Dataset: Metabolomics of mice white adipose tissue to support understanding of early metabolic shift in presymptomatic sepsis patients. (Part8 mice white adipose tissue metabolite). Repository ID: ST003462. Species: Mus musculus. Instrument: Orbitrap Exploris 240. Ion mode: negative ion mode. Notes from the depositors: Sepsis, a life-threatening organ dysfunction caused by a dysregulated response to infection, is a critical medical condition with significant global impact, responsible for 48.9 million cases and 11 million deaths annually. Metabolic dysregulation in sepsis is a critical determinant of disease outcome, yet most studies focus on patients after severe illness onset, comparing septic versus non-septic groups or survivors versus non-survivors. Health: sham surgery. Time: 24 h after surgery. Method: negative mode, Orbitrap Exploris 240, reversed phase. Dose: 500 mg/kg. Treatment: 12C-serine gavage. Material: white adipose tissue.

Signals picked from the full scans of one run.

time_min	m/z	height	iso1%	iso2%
10.49	256.868	4.4e4	-	-
10.49	193.997	3.2e4	-	-
10.49	451.808	2.9e4	-	-
10.49	557.814	2.8e4	-	-
10.50	654.806	5.0e4	-	-
10.50	309.857	4.1e4	-	-
10.50	530.793	3.9e4	-	-
10.50	292.883	3.3e4	-	-
10.50	367.877	3.1e4	-	-
10.51	390.872	4.5e4	-	-
10.51	236.920	3.2e4	-	-
10.51	477.779	2.9e4	-	-
10.52	474.192	4.1e4	-	-
10.52	306.859	3.8e4	-	-
10.52	276.896	3.8e4	-	-
10.52	744.784	2.8e4	-	-
10.53	172.894	4.2e4	-	-
10.53	616.768	4.0e4	-	-
10.53	766.695	4.0e4	-	-
10.53	318.891	3.7e4	-	-
10.53	372.900	3.1e4	-	-
10.53	337.876	2.6e4	-	-
10.54	100.953	3.7e4	-	-
10.54	159.008	2.8e4	-	-
10.54	166.920	2.7e4	-	-
10.55	363.882	3.5e4	-	-
10.55	314.848	3.5e4	-	-
10.55	178.904	3.4e4	-	-
10.56	164.895	3.4e4	-	-
10.56	437.814	3.0e4	-	-
10.56	174.865	2.6e4	-	-
10.58	199.887	5.2e4	-	-
10.58	100.905	3.8e4	-	-
10.58	209.919	3.5e4	-	-
10.58	778.711	3.5e4	-	-
10.58	321.872	3.2e4	-	-
10.59	162.934	3.8e4	-	-
10.59	481.792	3.2e4	-	-
10.59	404.954	2.7e4	-	-
10.60	518.831	3.8e4	-	-
10.61	219.951	8.6e4	-	-
10.61	241.914	7.0e4	-	-
10.61	127.942	4.8e4	-	-
10.61	414.851	4.2e4	-	-
10.61	121.923	4.0e4	-	-
10.61	384.874	3.9e4	-	-
10.61	271.874	3.8e4	-	-
10.61	330.899	3.5e4	-	-
10.61	305.870	3.4e4	-	-
10.61	176.949	3.3e4	-	-
10.61	147.935	3.2e4	-	-
10.61	267.906	2.8e4	-	-
10.61	235.827	2.8e4	-	-
10.61	167.924	2.7e4	-	-
10.62	102.934	8.6e4	-	-
10.62	175.961	5.1e4	-	-
10.62	346.864	5.1e4	-	-
10.62	602.765	4.0e4	-	-
10.62	557.871	3.5e4	-	-
10.62	343.893	3.4e4	-	-
10.62	192.890	3.2e4	-	-
10.62	306.908	3.2e4	-	-
10.63	223.901	1.1e5	-	-
10.63	539.826	4.4e4	-	-
10.63	463.890	4.2e4	-	-
10.63	182.902	4.2e4	-	-
10.63	466.796	3.7e4	-	-
10.63	117.000	3.5e4	-	-
10.63	141.936	3.3e4	-	-
10.63	145.925	3.2e4	-	-
10.63	259.919	3.0e4	-	-
10.63	166.994	2.8e4	-	-
10.63	264.889	2.7e4	-	-
10.63	611.718	2.7e4	-	-
10.64	538.801	3.9e4	-	-
10.64	451.808	3.5e4	-	-
10.64	394.818	3.4e4	-	-
10.64	306.925	2.7e4	-	-
10.65	136.906	3.6e4	-	-
10.65	598.780	3.5e4	-	-
10.65	398.887	3.2e4	-	-
10.66	219.951	9.5e4	-	-
10.66	517.779	3.8e4	-	-
10.66	123.911	3.3e4	-	-
10.66	678.797	3.0e4	-	-
10.67	426.103	5.2e4	-	-
10.67	452.923	4.0e4	-	-
10.67	186.888	3.3e4	-	-
10.69	591.762	3.6e4	-	-
10.69	365.884	3.2e4	-	-
10.69	187.098	3.2e4	-	-
10.69	355.849	3.1e4	-	-
10.69	309.174	3.1e4	-	-
10.69	318.872	3.0e4	-	-
10.69	179.903	2.8e4	-	-
10.69	260.902	2.8e4	-	-
10.70	219.951	7.6e4	-	-
10.70	535.807	3.6e4	-	-
10.70	617.768	3.5e4	-	-
10.70	221.843	3.0e4	-	-
10.71	102.934	8.1e4	-	-
10.71	474.781	4.6e4	-	-
10.71	174.926	4.1e4	-	-
10.71	594.838	3.7e4	-	-
10.71	608.736	3.2e4	-	-
10.71	320.834	3.2e4	-	-
10.72	544.818	4.5e4	-	-
10.72	171.947	3.3e4	-	-
10.72	328.891	3.2e4	-	-
10.72	347.841	2.7e4	-	-
10.72	488.808	2.7e4	-	-
10.73	223.901	1.1e5	-	-
10.73	513.311	1.1e5	-	-
10.73	256.921	3.7e4	-	-
10.73	538.826	3.3e4	-	-
10.73	748.724	3.1e4	-	-
10.73	790.696	3.0e4	-	-
10.73	293.178	2.7e4	-	-
10.74	679.705	3.7e4	-	-
10.74	324.908	3.3e4	-	-
10.74	582.881	3.3e4	-	-
10.74	208.977	3.3e4	-	-
10.74	276.896	2.9e4	-	-
10.74	403.849	2.9e4	-	-
10.75	237.873	5.6e4	-	-
10.75	579.812	3.3e4	-	-
10.76	308.864	4.2e4	-	-
10.76	519.778	3.5e4	-	-
10.77	289.895	4.8e4	-	-
10.78	766.695	3.3e4	-	-
10.78	344.864	3.0e4	-	-
10.78	325.907	2.9e4	-	-
10.78	227.887	2.7e4	-	-
10.79	219.951	9.5e4	-	-
10.79	178.904	3.7e4	-	-
10.79	417.849	3.7e4	-	-
10.79	136.906	3.5e4	-	-
10.81	130.984	3.4e4	-	-
10.81	264.889	3.3e4	-	-
10.81	181.907	3.1e4	-	-
10.81	170.833	3.1e4	-	-
10.82	321.211	7.9e4	-	-
10.82	102.934	6.6e4	-	-
10.82	327.906	3.6e4	-	-
10.82	602.765	3.4e4	-	-
10.82	450.842	3.0e4	-	-
10.82	154.974	2.7e4	-	-
10.83	342.824	3.4e4	-	-
10.83	538.800	3.1e4	-	-
10.84	557.337	6.6e4	-	-
10.84	260.917	5.0e4	-	-
10.84	556.720	4.0e4	-	-
10.84	297.925	3.7e4	-	-
10.84	145.924	3.5e4	-	-
10.84	228.897	3.4e4	-	-
10.84	330.827	2.7e4	-	-
10.85	128.871	3.6e4	-	-
10.85	667.704	2.8e4	-	-
10.86	274.960	5.0e4	-	-
10.86	187.873	3.6e4	-	-
10.86	146.884	3.4e4	-	-
10.86	690.694	2.7e4	-	-
10.87	216.870	3.9e4	-	-
10.87	171.947	3.4e4	-	-
10.87	209.919	3.4e4	-	-
10.88	204.897	3.0e4	-	-
10.88	214.926	3.0e4	-	-
10.89	224.909	4.9e4	-	-
10.89	155.897	4.4e4	-	-
10.89	342.854	4.4e4	-	-
10.89	748.724	3.5e4	-	-
10.89	860.678	3.4e4	-	-
10.89	394.817	3.2e4	-	-
10.89	477.778	3.1e4	-	-
10.89	405.849	2.8e4	-	-
10.90	101.981	4.3e4	-	-
10.90	159.887	4.3e4	-	-
10.90	208.977	3.1e4	-	-
10.90	306.859	3.0e4	-	-
10.90	475.779	2.9e4	-	-
10.90	608.735	2.8e4	-	-
10.90	309.174	2.8e4	-	-
10.90	539.825	2.7e4	-	-
10.91	372.901	3.2e4	-	-
10.93	157.863	4.1e4	-	-
10.93	519.778	4.0e4	-	-
10.93	363.882	3.4e4	-	-
10.93	532.788	2.7e4	-	-
10.94	223.901	1.4e5	-	-
10.94	102.934	7.0e4	-	-
10.94	285.853	4.6e4	-	-
10.94	124.891	4.0e4	-	-
10.94	365.884	3.9e4	-	-
10.94	136.906	3.8e4	-	-
10.94	260.902	3.5e4	-	-
10.94	162.934	3.0e4	-	-
10.94	540.797	2.8e4	-	-
10.94	170.833	2.6e4	-	-
10.95	744.784	3.7e4	-	-
10.95	483.791	3.5e4	-	-
